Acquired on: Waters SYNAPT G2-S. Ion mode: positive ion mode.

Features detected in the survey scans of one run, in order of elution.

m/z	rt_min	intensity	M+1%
243.8974	0.38	5.8e2	-
114.9628	0.38	2.8e2	-
307.8602	0.43	1.2e3	-
234.8660	0.43	5.0e2	-
389.8100	0.43	1.8e2	-
263.9056	0.51	6.3e2	-
288.9160	0.57	5.4e2	-
130.0866	0.63	2.3e3	-
170.0949	0.63	1.0e3	-
303.9486	0.85	1.6e3	-
112.0513	0.85	8.2e2	-
135.0303	0.91	2.3e3	-
306.1553	0.91	1.3e3	-
134.0796	0.91	1.3e3	-
379.1191	0.91	9.3e2	-
124.0389	0.91	8.4e2	-
615.1441	0.91	6.8e2	-
408.0357	0.91	5.9e2	-
211.0693	0.99	2.2e3	-
223.0345	0.99	2.2e3	-
275.9931	0.99	1.8e3	-
310.0881	0.99	1.6e3	-
191.0401	0.99	1.5e3	-
131.9301	0.99	1.3e3	-
169.0357	0.99	1.0e3	-
226.9421	0.99	9.1e2	-
396.0339	0.99	7.5e2	-
220.9695	0.99	7.4e2	-
127.0401	0.99	4.8e2	-
199.9763	0.99	4.5e2	-
257.9811	0.99	3.8e2	-
261.1453	1.05	2.4e3	-
207.9683	1.05	2.4e3	-
215.1031	1.05	2.3e3	-
154.9670	1.05	2.3e3	-
113.9402	1.05	2.1e3	-
191.9732	1.05	2.1e3	-
195.0043	1.05	1.8e3	-
295.0659	1.05	1.5e3	-
100.9913	1.05	1.5e3	-
344.0310	1.05	1.5e3	-
154.0249	1.05	1.4e3	-
269.5679	1.05	1.4e3	-
196.9442	1.05	1.3e3	-
163.9692	1.05	1.2e3	-
173.9620	1.05	1.2e3	-
177.0336	1.05	9.0e2	-
167.9750	1.05	8.4e2	-
362.0061	1.05	8.1e2	-
242.5620	1.05	7.7e2	-
243.0436	1.05	6.7e2	-
257.0766	1.05	6.7e2	-
159.9825	1.05	5.8e2	-
175.0234	1.05	5.4e2	-
153.9117	1.05	4.9e2	-
140.9874	1.05	4.3e2	-
114.9662	1.05	4.0e2	-
666.0689	1.11	1.8e3	30
174.9924	1.11	1.7e3	-
137.0614	1.11	1.3e3	-
231.0430	1.11	1.2e3	-
409.0838	1.11	1.2e3	-
126.9480	1.11	1.1e3	-
236.9930	1.11	1.1e3	-
538.1248	1.11	1.0e3	-
155.9740	1.11	9.2e2	-
412.0132	1.11	7.5e2	-
193.0042	1.11	4.2e2	-
329.0289	1.19	2.1e3	-
240.1093	1.19	1.9e3	-
289.0408	1.19	1.9e3	-
239.9822	1.19	1.3e3	-
300.9990	1.19	1.2e3	-
326.0559	1.19	1.1e3	-
135.0172	1.19	8.5e2	-
135.0035	1.19	8.4e2	-
196.0832	1.19	8.3e2	-
133.0504	1.19	7.6e2	-
211.9434	1.19	6.2e2	-
207.9810	1.19	5.8e2	-
105.0456	1.19	5.5e2	-
123.2960	1.19	5.2e2	-
235.0215	1.19	3.2e2	-
238.0939	1.24	1.4e3	-
141.9584	1.24	8.5e2	-
284.0809	1.24	6.3e2	-
222.9596	1.24	5.8e2	-
127.9554	1.24	4.4e2	-
223.0689	1.32	1.5e3	-
414.2691	1.32	5.3e2	-
145.9662	1.32	3.7e2	-
217.9876	1.38	2.5e3	-
157.9660	1.38	1.9e3	-
203.9715	1.38	1.2e3	-
253.9545	1.38	8.9e2	-
113.9765	1.38	8.8e2	-
124.9916	1.38	7.8e2	-
167.9731	1.38	4.5e2	-
144.9825	1.38	3.5e2	-
168.9176	1.38	3.1e2	-
175.0480	1.46	1.9e3	-
154.0498	1.46	9.2e2	-
178.9339	1.46	3.3e2	-
144.9578	1.46	3.1e2	-
187.1261	1.46	2.4e2	-
208.9761	1.52	2.3e3	-
236.9710	1.52	2.3e3	-
353.0405	1.52	2.0e3	-
120.0197	1.52	2.0e3	-
306.0813	1.52	1.6e3	-
411.0810	1.52	1.6e3	-
176.0385	1.52	1.5e3	-
193.0034	1.52	1.4e3	-
192.9793	1.52	1.3e3	-
122.0243	1.52	1.3e3	-
235.0133	1.52	1.1e3	-
651.1034	1.52	9.9e2	-
400.0320	1.52	9.2e2	-
235.9639	1.52	7.8e2	-
265.0243	1.52	6.8e2	-
285.9455	1.52	6.6e2	-
137.2986	1.52	6.5e2	-
137.3097	1.52	6.4e2	-
101.9402	1.52	5.3e2	-
626.0545	1.52	4.6e2	-
135.9926	1.52	4.5e2	-
281.1067	1.58	1.6e3	-
274.9213	1.58	6.5e2	-
137.1892	1.58	4.1e2	-
144.0446	1.58	3.9e2	-
266.9147	1.58	3.5e2	-
239.1008	1.66	6.8e2	-
237.9387	1.66	4.9e2	-
210.9614	1.66	4.7e2	-
169.9331	1.66	4.1e2	-
174.9696	1.66	2.7e2	-
143.0022	1.72	1.2e3	-
149.0215	1.72	9.8e2	-
150.9146	1.72	7.5e2	-
145.0500	1.72	5.5e2	-
102.9548	1.72	3.5e2	-
220.1128	1.72	3.0e2	-
159.0919	1.80	2.1e3	14
192.9488	1.80	2.0e3	-
194.1175	1.80	1.6e3	-
310.1761	1.80	1.3e3	-
223.9060	1.80	6.6e2	-
209.9418	1.80	5.2e2	-
270.9060	1.80	3.7e2	-
287.9208	1.80	2.7e2	-
141.9590	1.85	2.1e3	-
136.9320	1.85	9.4e2	-
267.1346	1.85	7.5e2	-
116.9742	1.85	3.5e2	-
167.9743	1.93	6.8e2	-
230.0963	1.99	1.9e3	-
330.2006	2.05	2.4e3	-
193.9303	2.05	2.2e3	-
159.0468	2.05	2.2e3	-
133.0618	2.05	1.1e3	-
211.1446	2.05	9.9e2	-
227.0799	2.13	2.4e3	-
360.2012	2.13	2.3e3	-
216.1229	2.13	2.1e3	-
231.1205	2.13	2.0e3	-
421.2166	2.13	1.1e3	-
213.1237	2.13	8.5e2	-
363.2162	2.13	7.2e2	-
311.2003	2.13	6.8e2	-
348.0714	2.13	5.8e2	-
187.1267	2.13	5.1e2	-
209.0801	2.13	3.5e2	-
147.0775	2.19	1.4e3	-
243.1346	2.19	1.1e3	-
227.0894	2.19	1.0e3	-
143.0942	2.19	9.9e2	-
233.0598	2.19	9.8e2	-
136.0762	2.19	7.8e2	-
155.0824	2.19	6.3e2	-
283.1130	2.19	6.0e2	-
329.2091	2.27	1.1e3	-
267.1199	2.27	1.0e3	-
123.1172	2.27	8.2e2	-
259.1130	2.27	6.5e2	-
377.1817	2.27	6.1e2	-
474.2314	2.27	4.6e2	-
245.1365	2.33	1.6e3	-
113.9865	2.33	6.0e2	-
190.1235	2.33	5.0e2	-
204.0611	2.41	2.0e3	-
213.1101	2.41	1.7e3	-
546.2836	2.41	8.1e2	-
234.1489	2.47	2.3e3	-
171.0992	2.47	1.7e3	-
417.2299	2.47	1.6e3	-
125.9865	2.47	9.1e2	-
140.9934	2.47	4.7e2	-
118.0653	2.53	2.2e3	-
138.9895	2.53	8.5e2	-
570.2796	2.53	5.8e2	-
